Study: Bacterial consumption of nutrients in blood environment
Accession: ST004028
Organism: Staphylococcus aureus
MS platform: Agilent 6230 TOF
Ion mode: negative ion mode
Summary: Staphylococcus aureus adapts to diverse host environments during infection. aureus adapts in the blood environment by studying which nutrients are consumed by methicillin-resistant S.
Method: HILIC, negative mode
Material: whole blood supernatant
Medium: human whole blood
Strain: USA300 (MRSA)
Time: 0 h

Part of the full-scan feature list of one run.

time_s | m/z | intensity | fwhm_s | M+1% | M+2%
241 | 237.951 | 1.0e5 | 51 | - | -
241 | 294.898 | 6.2e4 | 40 | - | -
241 | 196.930 | 4.9e4 | 80 | - | -
243 | 239.944 | 7.7e4 | 47 | - | -
243 | 317.921 | 4.9e4 | 31 | - | -
244 | 292.913 | 1.2e5 | 25 | - | -
244 | 319.917 | 6.3e4 | 36 | - | -
245 | 214.921 | 8.0e4 | 35 | - | -
247 | 816.529 | 5.0e4 | 30 | 49 | -
251 | 514.323 | 4.4e4 | 11 | 27 | -
252 | 487.304 | 6.9e4 | 11 | 31 | 42
258 | 228.983 | 6.1e4 | 641 | - | -
260 | 214.956 | 5.2e4 | 64 | - | -
261 | 213.964 | 5.9e4 | 77 | - | -
261 | 89.024 | 5.2e4 | 91 | - | -
262 | 194.969 | 4.4e4 | 54 | - | -
263 | 826.558 | 8.5e4 | 33 | 54 | -
269 | 212.963 | 7.4e5 | 78 | - | -
270 | 487.304 | 7.2e4 | 11 | 31 | 40
272 | 144.976 | 5.7e5 | 76 | - | -
272 | 140.986 | 4.5e4 | 121 | - | -
275 | 274.944 | 1.2e5 | 71 | - | -
275 | 100.967 | 9.5e4 | 74 | - | -
275 | 870.546 | 4.6e4 | 36 | 48 | -
276 | 802.559 | 1.4e5 | 35 | 49 | 20
276 | 211.969 | 9.6e4 | 75 | - | -
277 | 234.031 | 4.3e4 | 119 | - | -
278 | 92.007 | 2.4e5 | 100 | - | -
278 | 119.035 | 1.1e5 | 83 | - | -
278 | 792.529 | 4.6e4 | 39 | - | -
281 | 210.968 | 1.2e6 | 75 | - | -
281 | 272.950 | 1.9e5 | 46 | 14 | -
281 | 98.971 | 1.5e5 | 75 | - | -
281 | 126.986 | 6.6e4 | 68 | - | -
281 | 302.066 | 4.6e4 | 13 | 18 | 34
282 | 380.082 | 9.3e4 | 12 | 17 | -
288 | 142.980 | 4.2e5 | 100 | - | -
289 | 180.971 | 5.4e4 | 54 | - | -
290 | 93.007 | 8.7e4 | 97 | - | -
292 | 119.946 | 4.2e4 | 99 | - | -
294 | 146.968 | 3.1e5 | 89 | - | -
294 | 197.962 | 2.0e5 | 28 | - | -
294 | 573.318 | 1.8e5 | 44 | 39 | 11
296 | 136.861 | 5.9e4 | 40 | - | -
297 | 134.864 | 1.7e5 | 36 | - | -
297 | 286.951 | 5.7e4 | 32 | 14 | -
298 | 270.954 | 5.3e4 | 36 | - | -
299 | 132.919 | 9.1e4 | 20 | - | -
300 | 290.941 | 3.0e5 | 49 | 14 | -
300 | 288.945 | 1.4e5 | 40 | - | -
300 | 352.923 | 6.6e4 | 46 | 21 | 82
300 | 368.919 | 4.8e4 | 16 | 20 | -
301 | 370.914 | 8.6e4 | 16 | 20 | 43
302 | 134.885 | 2.2e5 | 12 | - | -
302 | 292.935 | 1.6e5 | 49 | 14 | -
302 | 217.008 | 9.9e4 | 12 | - | -
302 | 136.881 | 8.2e4 | 15 | - | -
302 | 237.951 | 6.4e4 | 17 | - | -
302 | 701.190 | 5.7e4 | 11 | 31 | 42
302 | 711.219 | 4.6e4 | 11 | 31 | -
305 | 287.049 | 1.5e5 | 10 | - | -
305 | 239.944 | 6.2e4 | 21 | - | -
306 | 195.025 | 8.2e4 | 10 | - | -
307 | 132.029 | 2.1e6 | 10 | 6 | 1
307 | 246.021 | 8.3e4 | 9 | - | -
307 | 88.040 | 6.2e4 | 10 | - | -
308 | 425.179 | 4.3e4 | 11 | 41 | -
309 | 301.066 | 1.1e5 | 7 | 16 | -
311 | 355.135 | 1.3e5 | 13 | 24 | -
311 | 328.117 | 9.5e4 | 15 | - | -
312 | 406.134 | 6.8e4 | 9 | - | -
312 | 214.032 | 6.1e4 | 12 | - | -
312 | 231.022 | 6.0e4 | 10 | - | -
314 | 146.045 | 4.7e6 | 8 | 6 | 2
314 | 209.040 | 6.0e5 | 9 | 7 | -
314 | 293.102 | 2.4e5 | 5 | - | -
314 | 191.019 | 1.2e5 | 13 | - | -
314 | 439.194 | 1.1e5 | 7 | - | -
314 | 245.971 | 1.0e5 | 7 | 20 | 17
314 | 337.063 | 9.7e4 | 8 | - | -
314 | 102.055 | 8.7e4 | 8 | - | -
314 | 506.098 | 7.3e4 | 6 | 20 | -
314 | 458.220 | 5.2e4 | 6 | - | -
314 | 528.079 | 4.6e4 | 6 | 21 | -
315 | 260.038 | 4.2e5 | 8 | - | -
315 | 315.081 | 3.2e5 | 6 | 15 | -
315 | 182.023 | 6.2e4 | 11 | - | -
315 | 472.236 | 4.7e4 | 5 | - | -
315 | 128.034 | 4.3e4 | 8 | - | -
316 | 292.146 | 1.1e5 | 13 | - | -
316 | 433.230 | 5.1e4 | 4 | - | -
316 | 279.096 | 4.2e4 | 4 | - | -
317 | 259.129 | 8.4e5 | 7 | 16 | 5
317 | 245.113 | 5.2e5 | 6 | 13 | -
317 | 280.112 | 1.1e5 | 5 | - | -
317 | 473.215 | 6.0e4 | 9 | - | -
317 | 525.248 | 5.2e4 | 7 | 35 | -
317 | 275.088 | 4.7e4 | 7 | - | -
317 | 437.208 | 4.5e4 | 5 | - | -
317 | 552.269 | 4.5e4 | 9 | - | -
318 | 134.865 | 3.0e5 | 6 | - | -
318 | 132.867 | 2.8e5 | 7 | - | -
318 | 265.130 | 1.3e5 | 5 | - | -
318 | 136.862 | 1.1e5 | 8 | - | -
318 | 366.179 | 1.0e5 | 6 | - | -
318 | 349.172 | 1.0e5 | 6 | - | -
318 | 324.147 | 9.1e4 | 4 | - | -
318 | 373.124 | 8.4e4 | 4 | - | -
318 | 223.084 | 8.4e4 | 5 | - | -
318 | 267.121 | 8.1e4 | 5 | - | -
318 | 539.257 | 5.9e4 | 5 | - | -
318 | 603.269 | 5.8e4 | 5 | - | -
318 | 250.103 | 5.1e4 | 4 | - | -
318 | 255.090 | 4.6e4 | 4 | - | -
318 | 323.153 | 4.4e4 | 4 | - | -
319 | 343.148 | 3.3e5 | 6 | - | -
319 | 400.169 | 2.7e5 | 4 | - | -
319 | 331.112 | 2.5e5 | 5 | - | -
319 | 301.100 | 2.3e5 | 5 | - | -
319 | 345.129 | 1.2e5 | 5 | - | -
319 | 444.196 | 8.9e4 | 5 | - | -
319 | 287.085 | 8.2e4 | 6 | - | -
319 | 317.096 | 8.1e4 | 5 | - | -
319 | 237.095 | 7.4e4 | 5 | - | -
319 | 497.224 | 7.1e4 | 6 | - | -
319 | 440.201 | 6.8e4 | 9 | - | -
319 | 454.216 | 5.9e4 | 4 | - | -
319 | 208.972 | 4.3e4 | 19 | - | -
319 | 449.252 | 4.3e4 | 4 | - | -
320 | 118.050 | 7.7e5 | 5 | - | -
320 | 229.154 | 5.4e5 | 5 | 14 | -
320 | 425.271 | 1.8e5 | 4 | - | -
320 | 374.206 | 1.4e5 | 3 | - | -
320 | 216.032 | 1.2e5 | 5 | - | -
320 | 327.137 | 1.0e5 | 4 | - | -
320 | 459.317 | 9.8e4 | 5 | - | -
320 | 306.165 | 8.2e4 | 4 | - | -
320 | 329.132 | 7.4e4 | 6 | - | -
320 | 251.104 | 5.8e4 | 7 | - | -
320 | 391.216 | 5.7e4 | 3 | - | -
320 | 409.240 | 5.6e4 | 6 | - | -
320 | 504.300 | 4.9e4 | 5 | - | -
320 | 426.268 | 4.4e4 | 4 | - | -
321 | 217.118 | 8.7e5 | 5 | 12 | -
321 | 187.107 | 6.2e5 | 6 | 10 | -
321 | 231.134 | 5.8e5 | 4 | 13 | -
321 | 383.229 | 4.1e5 | 6 | 23 | 6
321 | 286.176 | 3.6e5 | 5 | 17 | -
321 | 201.123 | 3.5e5 | 6 | 11 | -
321 | 203.102 | 2.8e5 | 6 | 10 | -
321 | 104.035 | 2.8e5 | 5 | - | -
321 | 560.276 | 2.6e5 | 6 | 32 | -
321 | 330.201 | 2.1e5 | 4 | - | -
321 | 173.092 | 2.0e5 | 5 | 10 | -
321 | 253.104 | 1.6e5 | 3 | - | -
321 | 459.228 | 1.4e5 | 6 | - | -
321 | 254.025 | 1.4e5 | 5 | - | -
321 | 219.085 | 1.3e5 | 4 | - | -
321 | 326.206 | 1.3e5 | 5 | - | -
321 | 215.138 | 9.9e4 | 5 | 17 | -
321 | 340.222 | 9.3e4 | 5 | - | -
321 | 244.129 | 9.0e4 | 7 | - | -
321 | 318.163 | 8.6e4 | 4 | - | -
321 | 358.176 | 8.2e4 | 4 | - | -
321 | 213.123 | 7.4e4 | 5 | - | -
321 | 189.088 | 7.1e4 | 5 | - | -
321 | 240.009 | 6.7e4 | 5 | - | -
321 | 336.176 | 6.4e4 | 4 | - | -
321 | 145.058 | 5.5e4 | 4 | - | -
321 | 300.190 | 5.5e4 | 5 | - | -
321 | 258.144 | 5.1e4 | 6 | - | -
321 | 397.242 | 4.9e4 | 6 | - | -
321 | 239.087 | 4.6e4 | 7 | - | -
322 | 226.043 | 1.8e5 | 7 | - | -
322 | 186.037 | 1.3e5 | 5 | - | -
322 | 172.021 | 1.1e5 | 4 | - | -
322 | 323.084 | 6.6e4 | 4 | - | -
322 | 353.094 | 5.3e4 | 5 | - | -
323 | 248.039 | 7.6e5 | 6 | - | -
323 | 134.046 | 4.3e5 | 5 | 8 | -
323 | 180.051 | 2.9e5 | 5 | - | -
323 | 223.043 | 5.8e4 | 5 | - | -
323 | 237.087 | 5.7e4 | 4 | - | -
323 | 112.040 | 5.0e4 | 17 | - | -
324 | 180.971 | 3.6e5 | 216 | 4 | -
325 | 119.035 | 1.5e5 | 10 | - | -
328 | 132.922 | 6.3e4 | 78 | 14 | -
332 | 316.946 | 1.3e5 | 122 | - | -
333 | 588.896 | 1.6e5 | 89 | 11 | -
340 | 452.921 | 1.3e5 | 97 | - | -
340 | 724.871 | 1.2e5 | 86 | - | -
340 | 792.858 | 9.1e4 | 85 | - | -
340 | 860.845 | 7.2e4 | 82 | - | -
340 | 996.820 | 4.6e4 | 79 | - | -
341 | 656.883 | 1.4e5 | 90 | - | -
341 | 928.833 | 5.3e4 | 82 | 20 | -
375 | 459.325 | 1.2e5 | 71 | - | -
378 | 460.328 | 4.3e4 | 73 | 25 | -
387 | 723.501 | 1.4e5 | 15 | 43 | 11
387 | 791.488 | 7.2e4 | 16 | 45 | 14
